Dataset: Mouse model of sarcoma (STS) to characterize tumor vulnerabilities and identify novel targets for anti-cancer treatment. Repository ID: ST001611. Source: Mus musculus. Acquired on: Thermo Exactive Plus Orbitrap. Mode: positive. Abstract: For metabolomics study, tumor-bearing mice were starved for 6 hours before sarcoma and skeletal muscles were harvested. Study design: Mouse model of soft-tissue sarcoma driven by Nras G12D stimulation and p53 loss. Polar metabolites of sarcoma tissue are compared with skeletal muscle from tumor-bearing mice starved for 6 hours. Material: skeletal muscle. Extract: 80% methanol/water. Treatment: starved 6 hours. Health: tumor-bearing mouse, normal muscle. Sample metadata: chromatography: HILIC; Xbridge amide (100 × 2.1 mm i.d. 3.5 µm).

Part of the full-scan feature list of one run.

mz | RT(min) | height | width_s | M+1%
286.104 | 3.85 | 3.7e4 | 17 | -
151.062 | 3.85 | 2.6e4 | 17 | -
746.512 | 3.85 | 2.5e4 | 37 | 67
192.160 | 3.87 | 1.9e5 | 21 | 12
86.728 | 3.87 | 1.5e5 | 26 | -
856.584 | 3.87 | 9.0e4 | 31 | 56
286.202 | 3.87 | 7.9e4 | 20 | 15
540.364 | 3.87 | 5.6e4 | 34 | -
81.170 | 3.87 | 4.2e4 | 17 | -
814.537 | 3.87 | 3.5e4 | 30 | -
128.107 | 3.87 | 3.2e4 | 23 | -
189.124 | 3.87 | 2.3e4 | 23 | -
714.509 | 3.87 | 2.1e4 | 25 | -
240.065 | 3.87 | 2.0e4 | 16 | -
447.347 | 3.89 | 2.0e5 | 33 | 30
772.528 | 3.89 | 1.5e5 | 26 | 53
719.570 | 3.89 | 1.2e5 | 21 | 38
788.558 | 3.89 | 3.0e4 | 30 | -
492.405 | 3.89 | 2.6e4 | 22 | -
810.040 | 3.89 | 2.1e4 | 26 | -
171.077 | 3.89 | 1.9e4 | 19 | -
198.043 | 3.92 | 3.8e4 | 24 | -
137.042 | 3.92 | 3.6e4 | 13 | -
89.729 | 3.96 | 1.3e5 | 13 | -
288.290 | 3.96 | 8.9e4 | 9 | 19
86.951 | 3.96 | 6.9e4 | 11 | -
138.043 | 3.96 | 6.5e4 | 19 | -
184.065 | 3.96 | 3.8e4 | 25 | -
87.063 | 3.96 | 3.0e4 | 9 | -
329.230 | 3.96 | 2.6e4 | 54 | -
89.841 | 3.96 | 2.5e4 | 15 | -
215.126 | 3.96 | 1.8e4 | 38 | -
193.131 | 3.98 | 2.7e5 | 33 | -
74.071 | 3.98 | 1.2e5 | 66 | -
104.992 | 3.98 | 1.1e5 | 16 | -
221.163 | 3.98 | 1.1e5 | 42 | -
112.896 | 3.98 | 8.8e4 | 20 | -
209.105 | 3.98 | 7.6e4 | 19 | -
186.996 | 3.98 | 6.2e4 | 5 | -
359.240 | 3.98 | 6.1e4 | 83 | -
